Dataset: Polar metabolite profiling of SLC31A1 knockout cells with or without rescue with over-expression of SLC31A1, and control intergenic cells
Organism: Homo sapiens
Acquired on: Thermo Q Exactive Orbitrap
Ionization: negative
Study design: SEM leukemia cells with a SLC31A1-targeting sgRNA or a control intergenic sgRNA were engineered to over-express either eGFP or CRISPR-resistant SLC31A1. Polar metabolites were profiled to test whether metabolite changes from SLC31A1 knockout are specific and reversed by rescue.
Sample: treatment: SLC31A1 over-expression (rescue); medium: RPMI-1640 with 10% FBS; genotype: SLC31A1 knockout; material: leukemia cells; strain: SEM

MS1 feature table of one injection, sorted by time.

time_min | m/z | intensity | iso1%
3.70 | 212.965 | 1.1e6 | -
3.70 | 258.094 | 5.2e5 | -
3.70 | 340.962 | 4.0e5 | -
3.72 | 261.958 | 2.2e6 | -
3.72 | 618.955 | 2.0e6 | 22
3.72 | 394.754 | 1.2e6 | -
3.72 | 825.910 | 9.1e5 | -
3.72 | 426.699 | 8.9e5 | -
3.75 | 230.947 | 3.3e6 | -
3.75 | 142.963 | 2.9e6 | -
3.75 | 153.988 | 2.2e6 | -
3.75 | 426.899 | 2.1e6 | -
3.75 | 109.987 | 1.2e6 | -
3.75 | 291.949 | 1.0e6 | -
3.75 | 426.984 | 9.8e5 | -
3.75 | 125.997 | 7.9e5 | -
3.75 | 394.908 | 7.5e5 | -
3.77 | 430.940 | 1.2e6 | -
3.77 | 494.891 | 1.0e6 | -
3.78 | 156.966 | 2.2e6 | -
3.78 | 395.941 | 1.1e6 | -
3.78 | 395.015 | 1.1e6 | -
3.78 | 345.001 | 7.5e5 | -
3.78 | 432.921 | 6.4e5 | -
3.80 | 170.958 | 2.0e6 | -
3.80 | 372.957 | 1.1e6 | -
3.80 | 87.995 | 8.3e5 | -
3.80 | 275.013 | 7.7e5 | -
3.80 | 294.969 | 7.6e5 | -
3.83 | 153.988 | 2.8e6 | -
3.83 | 394.761 | 2.3e6 | -
3.83 | 844.890 | 2.0e6 | -
3.83 | 105.022 | 1.9e6 | -
3.83 | 129.019 | 1.6e6 | -
3.83 | 193.003 | 1.4e6 | -
3.83 | 241.974 | 9.7e5 | -
3.83 | 243.990 | 8.5e5 | -
3.86 | 229.954 | 1.9e6 | -
3.86 | 258.004 | 1.7e6 | -
3.86 | 87.996 | 1.7e6 | -
3.86 | 94.996 | 1.6e6 | -
3.87 | 258.012 | 4.0e5 | -
3.88 | 295.963 | 1.2e6 | -
3.91 | 291.949 | 1.1e6 | -
3.94 | 123.009 | 2.8e6 | -
3.94 | 302.966 | 1.4e6 | -
3.94 | 348.012 | 1.2e6 | -
3.94 | 343.966 | 9.9e5 | -
3.96 | 117.019 | 2.5e6 | -
3.96 | 87.996 | 2.2e6 | -
3.99 | 181.992 | 3.3e6 | -
3.99 | 154.993 | 2.4e6 | -
3.99 | 258.028 | 1.7e6 | -
4.01 | 395.015 | 1.9e6 | -
4.01 | 813.923 | 2.7e6 | -
4.01 | 307.003 | 2.7e6 | -
4.01 | 335.017 | 2.6e6 | -
4.01 | 138.968 | 2.5e6 | -
4.01 | 134.007 | 2.3e6 | -
4.01 | 257.935 | 1.5e6 | -
4.01 | 394.778 | 1.1e6 | -
4.01 | 417.950 | 1.0e6 | -
4.01 | 286.971 | 9.2e5 | -
4.04 | 201.002 | 3.2e6 | -
4.04 | 395.169 | 3.0e6 | -
4.04 | 228.996 | 2.9e6 | -
4.04 | 230.995 | 2.2e6 | -
4.04 | 234.969 | 1.2e6 | -
4.07 | 153.988 | 3.2e6 | -
4.07 | 198.002 | 2.7e6 | -
4.07 | 175.010 | 2.5e6 | -
4.07 | 200.013 | 2.3e6 | -
4.07 | 306.962 | 2.1e6 | -
4.07 | 205.974 | 1.9e6 | -
4.07 | 395.941 | 1.9e6 | -
4.09 | 243.985 | 3.1e6 | -
4.09 | 229.016 | 2.0e6 | -
4.09 | 394.878 | 1.5e6 | -
4.09 | 258.007 | 1.4e6 | -
4.12 | 395.995 | 2.3e6 | -
4.12 | 257.951 | 2.1e6 | -
4.12 | 78.906 | 1.7e6 | -
4.12 | 278.998 | 1.5e6 | -
4.12 | 395.037 | 1.4e6 | -
4.15 | 91.740 | 1.5e6 | -
4.19 | 307.003 | 2.4e6 | -
4.20 | 245.981 | 3.2e6 | -
4.20 | 168.045 | 2.4e6 | -
4.20 | 275.012 | 1.4e6 | -
4.23 | 174.002 | 3.4e6 | -
4.23 | 181.992 | 3.2e6 | -
4.23 | 156.001 | 3.0e6 | -
4.23 | 309.993 | 1.3e6 | -
4.25 | 395.037 | 1.5e6 | -
4.25 | 293.176 | 1.4e6 | -
4.25 | 302.014 | 1.3e6 | -
4.27 | 307.128 | 6.1e5 | -
4.28 | 307.003 | 3.4e6 | -
4.28 | 395.007 | 3.3e6 | -
4.28 | 214.995 | 2.6e6 | -
4.28 | 339.960 | 1.5e6 | -
4.36 | 194.011 | 3.0e6 | -
4.38 | 307.002 | 2.7e6 | -
4.40 | 263.991 | 6.4e5 | -
4.41 | 226.009 | 2.7e6 | -
4.41 | 395.155 | 2.0e6 | -
4.41 | 261.989 | 1.8e6 | -
4.43 | 395.994 | 2.1e6 | -
4.43 | 258.999 | 9.6e5 | -
4.44 | 257.938 | 2.7e6 | -
4.44 | 202.987 | 2.5e6 | -
4.44 | 259.963 | 1.8e6 | -
4.44 | 275.013 | 1.2e6 | -
4.46 | 261.628 | 1.4e6 | -
4.46 | 309.993 | 7.1e5 | -
4.47 | 258.028 | 2.0e6 | -
4.48 | 395.179 | 3.2e6 | -
4.48 | 395.015 | 2.0e6 | -
4.49 | 262.982 | 2.3e6 | -
4.51 | 261.636 | 1.8e6 | -
4.52 | 243.985 | 3.0e6 | -
4.52 | 394.885 | 2.6e6 | -
4.52 | 307.128 | 1.2e6 | -
4.54 | 259.963 | 3.0e6 | -
4.54 | 243.990 | 1.8e6 | -
4.54 | 307.009 | 1.7e6 | -
4.54 | 259.965 | 1.4e6 | -
4.57 | 156.001 | 3.0e6 | -
4.57 | 305.978 | 2.4e6 | -
4.57 | 258.008 | 1.4e6 | -
4.60 | 82.996 | 2.0e6 | -
4.62 | 394.907 | 1.3e6 | -
4.62 | 150.002 | 2.6e6 | -
4.68 | 138.991 | 3.3e6 | -
4.68 | 306.962 | 2.6e6 | -
4.68 | 139.023 | 2.4e6 | -
4.68 | 302.014 | 1.5e6 | -
4.70 | 212.017 | 3.3e6 | -
4.70 | 394.916 | 3.1e6 | -
4.70 | 259.963 | 2.7e6 | -
4.72 | 309.993 | 7.7e5 | -
4.73 | 226.009 | 2.8e6 | -
4.73 | 78.906 | 2.1e6 | -
4.76 | 395.037 | 2.7e6 | -
4.76 | 258.019 | 2.0e6 | -
4.76 | 345.001 | 1.8e6 | -
4.76 | 310.987 | 1.4e6 | -
4.78 | 214.987 | 3.3e6 | -
4.78 | 198.002 | 2.7e6 | -
4.81 | 228.979 | 3.3e6 | -
4.81 | 258.027 | 2.6e6 | -
4.81 | 241.974 | 2.4e6 | -
4.83 | 307.000 | 2.5e6 | -
4.84 | 229.016 | 2.2e6 | -
4.84 | 399.960 | 2.1e6 | -
4.84 | 258.999 | 1.8e6 | -
4.85 | 395.940 | 2.9e6 | -
4.86 | 88.107 | 2.6e6 | -
4.86 | 184.022 | 2.2e6 | -
4.86 | 395.022 | 2.0e6 | -
4.92 | 91.741 | 2.2e6 | -
4.92 | 345.002 | 1.6e6 | -
4.93 | 307.127 | 5.9e5 | -
4.97 | 395.015 | 2.8e6 | -
4.97 | 214.995 | 2.8e6 | -
4.97 | 258.007 | 2.7e6 | -
4.97 | 348.012 | 2.6e6 | -
4.97 | 257.935 | 2.6e6 | -
4.97 | 257.955 | 1.4e6 | -
4.99 | 394.908 | 3.2e6 | -
4.99 | 225.997 | 2.8e6 | -
4.99 | 112.987 | 2.3e6 | -
4.99 | 229.016 | 2.2e6 | -
4.99 | 399.961 | 1.6e6 | -
4.99 | 307.014 | 1.5e6 | -
5.02 | 201.021 | 3.3e6 | -
5.02 | 261.990 | 2.5e6 | -
5.05 | 205.974 | 2.8e6 | -
5.07 | 275.013 | 1.9e6 | -
5.10 | 395.053 | 3.2e6 | -
5.10 | 310.977 | 3.0e6 | -
5.10 | 174.002 | 2.6e6 | -
5.10 | 230.995 | 2.4e6 | -
5.10 | 258.028 | 2.0e6 | -
5.10 | 307.128 | 1.4e6 | -
5.13 | 201.001 | 2.7e6 | -
5.15 | 395.989 | 2.0e6 | -
5.15 | 258.008 | 8.5e5 | -
5.18 | 226.009 | 2.1e6 | -
5.18 | 243.990 | 1.7e6 | -
5.21 | 88.105 | 3.4e6 | -
5.21 | 257.936 | 3.0e6 | -
5.21 | 164.989 | 3.0e6 | -
5.21 | 178.987 | 2.5e6 | -
5.21 | 205.974 | 1.8e6 | -
5.23 | 395.022 | 2.5e6 | -
5.26 | 258.089 | 3.0e6 | -
5.34 | 261.989 | 2.3e6 | -
5.36 | 395.994 | 3.1e6 | -
5.36 | 395.989 | 2.0e6 | -
5.37 | 395.030 | 2.2e6 | -
5.37 | 258.028 | 2.0e6 | -
5.39 | 258.007 | 2.3e6 | -
5.41 | 230.995 | 2.7e6 | -
5.41 | 348.012 | 2.2e6 | -
5.41 | 396.934 | 1.6e6 | -
5.41 | 307.128 | 8.3e5 | -
5.42 | 174.002 | 3.2e6 | -
5.42 | 394.916 | 2.9e6 | -
5.42 | 306.843 | 1.5e6 | -
5.44 | 258.012 | 5.4e5 | -
5.44 | 124.987 | 3.3e6 | -
5.44 | 256.974 | 2.8e6 | -
5.44 | 156.001 | 1.9e6 | -
5.44 | 78.906 | 1.7e6 | -
5.46 | 395.023 | 1.4e6 | -
5.47 | 164.989 | 2.4e6 | -
5.47 | 201.021 | 2.3e6 | -
5.47 | 257.936 | 1.8e6 | -
5.47 | 226.009 | 1.4e6 | -
5.47 | 120.999 | 1.4e6 | -
5.50 | 335.016 | 2.5e6 | -
5.50 | 372.957 | 1.6e6 | -
5.52 | 167.005 | 2.6e6 | -
5.52 | 171.027 | 1.3e6 | -
5.52 | 343.966 | 1.0e6 | -
5.52 | 395.155 | 6.7e5 | -
5.54 | 394.749 | 7.5e5 | -
5.55 | 394.916 | 1.4e6 | -
5.55 | 395.046 | 8.3e5 | -
5.55 | 274.006 | 7.7e5 | -
5.55 | 271.045 | 6.4e5 | -
5.58 | 80.965 | 3.2e6 | -
5.58 | 147.030 | 2.3e6 | -
5.58 | 170.020 | 2.0e6 | -
5.58 | 273.999 | 2.0e6 | -
5.58 | 76.970 | 1.7e6 | -
5.58 | 246.018 | 1.5e6 | -
5.58 | 247.026 | 1.2e6 | -
5.58 | 399.960 | 5.9e5 | -
5.60 | 317.043 | 1.3e6 | -
5.60 | 271.035 | 2.5e6 | -
5.60 | 122.025 | 1.1e6 | -
5.60 | 306.971 | 1.1e6 | -
5.60 | 156.996 | 8.5e5 | -
5.63 | 154.996 | 2.1e6 | -
5.63 | 293.176 | 1.7e6 | -
5.63 | 138.002 | 1.6e6 | -
5.63 | 395.053 | 1.4e6 | -
5.63 | 395.995 | 1.4e6 | -
5.63 | 395.941 | 1.3e6 | -
5.63 | 95.980 | 1.2e6 | -
5.63 | 108.004 | 1.1e6 | -
5.63 | 184.961 | 9.3e5 | -
5.63 | 395.030 | 8.6e5 | -
5.63 | 84.443 | 4.9e5 | -
5.63 | 278.998 | 4.6e5 | -
5.66 | 128.035 | 2.8e6 | -
5.66 | 200.997 | 2.6e6 | -
5.66 | 365.993 | 1.6e6 | -
5.66 | 366.971 | 1.3e6 | -
5.66 | 494.890 | 1.1e6 | -
5.66 | 137.036 | 1.0e6 | -
5.66 | 350.987 | 9.6e5 | -
5.66 | 275.028 | 8.2e5 | -
5.66 | 123.009 | 6.6e5 | -
5.68 | 136.040 | 1.7e6 | -
5.68 | 126.986 | 1.3e6 | -
5.68 | 395.023 | 4.4e5 | -
5.68 | 322.980 | 4.3e5 | -
5.68 | 220.007 | 4.1e5 | -
5.68 | 227.202 | 2.7e5 | -
5.71 | 181.992 | 3.1e6 | -
5.71 | 274.980 | 1.9e6 | -
5.71 | 84.332 | 1.8e6 | -
5.71 | 106.041 | 1.7e6 | -
5.71 | 205.986 | 1.2e6 | -
5.71 | 395.168 | 1.0e6 | -
5.71 | 762.964 | 8.7e5 | -
5.71 | 394.893 | 8.6e5 | -
5.71 | 283.264 | 8.3e5 | -
5.71 | 353.974 | 7.3e5 | -
5.71 | 814.919 | 6.5e5 | -
5.71 | 271.045 | 5.8e5 | -
5.71 | 259.970 | 5.8e5 | -
5.71 | 472.942 | 5.5e5 | -
5.71 | 95.014 | 4.2e5 | -
5.71 | 310.978 | 4.1e5 | -
5.74 | 187.022 | 1.9e6 | -
5.74 | 295.885 | 6.1e5 | -
5.74 | 272.038 | 5.3e5 | -
5.74 | 395.940 | 5.3e5 | -
5.74 | 155.046 | 4.2e5 | -
5.74 | 239.041 | 3.3e5 | -
5.74 | 256.236 | 3.0e5 | -
5.76 | 166.054 | 1.3e6 | -
5.76 | 225.034 | 1.3e6 | -
5.76 | 362.970 | 1.0e6 | -
5.76 | 166.014 | 9.9e5 | -
5.76 | 96.977 | 8.1e5 | -
5.76 | 258.000 | 4.5e5 | -
5.76 | 272.999 | 3.3e5 | -
5.76 | 349.980 | 2.6e5 | -
5.79 | 780.948 | 1.1e6 | -
5.79 | 278.012 | 1.0e6 | -
5.79 | 164.072 | 6.8e5 | -
5.79 | 122.001 | 6.5e5 | -
5.79 | 156.001 | 6.0e5 | -
5.79 | 318.035 | 4.4e5 | -
5.79 | 271.046 | 4.3e5 | -
5.79 | 146.046 | 4.0e5 | -
5.79 | 91.029 | 3.9e5 | -
5.79 | 292.964 | 3.7e5 | -
5.79 | 112.999 | 3.4e5 | -
5.79 | 275.134 | 3.2e5 | -
5.79 | 425.989 | 3.2e5 | -
5.79 | 427.958 | 2.6e5 | -
5.81 | 255.233 | 1.4e6 | -
5.81 | 76.970 | 1.7e6 | -
5.81 | 218.028 | 1.3e6 | -
5.81 | 245.030 | 1.2e6 | -
5.81 | 363.017 | 9.8e5 | -
5.81 | 160.061 | 8.4e5 | -
5.81 | 154.003 | 8.3e5 | -
5.81 | 168.012 | 5.3e5 | -
5.81 | 294.179 | 4.0e5 | -
5.81 | 432.921 | 3.7e5 | -
5.81 | 91.741 | 2.7e5 | -
5.81 | 117.019 | 2.6e5 | -
5.84 | 395.995 | 5.8e5 | -
5.84 | 154.014 | 5.5e5 | -
5.84 | 462.918 | 4.3e5 | -
5.84 | 248.019 | 3.6e5 | -
5.84 | 595.974 | 3.2e5 | -
5.84 | 122.007 | 3.1e5 | -
5.84 | 394.877 | 3.0e5 | -
5.84 | 303.045 | 2.5e5 | -
5.86 | 586.983 | 6.3e5 | -
5.87 | 594.981 | 8.3e5 | -
5.87 | 363.024 | 4.0e5 | -
5.89 | 172.958 | 1.1e6 | -
5.89 | 237.067 | 5.4e5 | -
5.89 | 274.993 | 5.1e5 | -
5.89 | 135.030 | 4.7e5 | -
5.89 | 287.923 | 3.2e5 | -
5.89 | 261.974 | 2.9e5 | -
5.89 | 349.980 | 2.7e5 | -
5.92 | 364.999 | 2.5e6 | -
5.92 | 384.975 | 1.3e6 | 19
5.92 | 153.992 | 7.5e5 | -
5.92 | 275.029 | 7.3e5 | -
5.92 | 179.056 | 3.9e5 | -
5.92 | 394.892 | 3.9e5 | -
5.92 | 274.980 | 3.4e5 | -
5.92 | 400.949 | 2.8e5 | -
5.94 | 394.916 | 5.1e5 | -
5.95 | 80.780 | 1.1e6 | -
5.95 | 80.778 | 8.5e5 | -
5.95 | 100.986 | 6.8e5 | -
5.95 | 349.013 | 5.3e5 | -
5.95 | 123.056 | 4.1e5 | -
5.95 | 440.971 | 3.7e5 | -
5.95 | 209.003 | 3.6e5 | -
5.95 | 311.995 | 2.7e5 | -
5.95 | 156.004 | 2.7e5 | -
5.95 | 181.025 | 2.7e5 | -
5.97 | 593.978 | 3.0e6 | -
5.97 | 237.124 | 9.2e5 | -
5.97 | 363.024 | 3.6e5 | -
5.97 | 80.012 | 3.6e5 | -
5.97 | 271.046 | 3.3e5 | -
6.00 | 148.994 | 1.6e6 | -
6.00 | 176.056 | 1.3e6 | -
6.00 | 561.987 | 4.4e5 | -
6.00 | 88.988 | 3.9e5 | -
6.00 | 151.994 | 3.7e5 | -
6.00 | 245.971 | 3.7e5 | -
6.00 | 293.024 | 3.3e5 | -
6.00 | 194.011 | 2.9e5 | -
6.00 | 758.994 | 2.6e5 | -
6.03 | 802.928 | 4.3e5 | -
6.03 | 116.072 | 4.2e5 | -
6.03 | 129.019 | 4.0e5 | -
6.03 | 480.072 | 2.9e5 | -
6.03 | 222.982 | 2.5e5 | -
6.05 | 395.170 | 6.4e5 | -
6.05 | 394.751 | 5.0e5 | -
6.05 | 216.992 | 4.5e5 | -
6.05 | 95.014 | 4.0e5 | -
6.05 | 154.985 | 3.3e5 | -
6.05 | 122.007 | 3.1e5 | -
6.05 | 125.007 | 2.5e5 | -
6.07 | 464.004 | 9.6e5 | -
6.08 | 730.994 | 4.3e5 | -
6.08 | 91.029 | 3.1e5 | -
6.08 | 80.891 | 2.7e5 | -
6.08 | 165.997 | 2.6e5 | -
6.11 | 188.045 | 8.0e5 | -
6.11 | 89.027 | 5.9e5 | -
6.11 | 395.015 | 2.7e5 | -
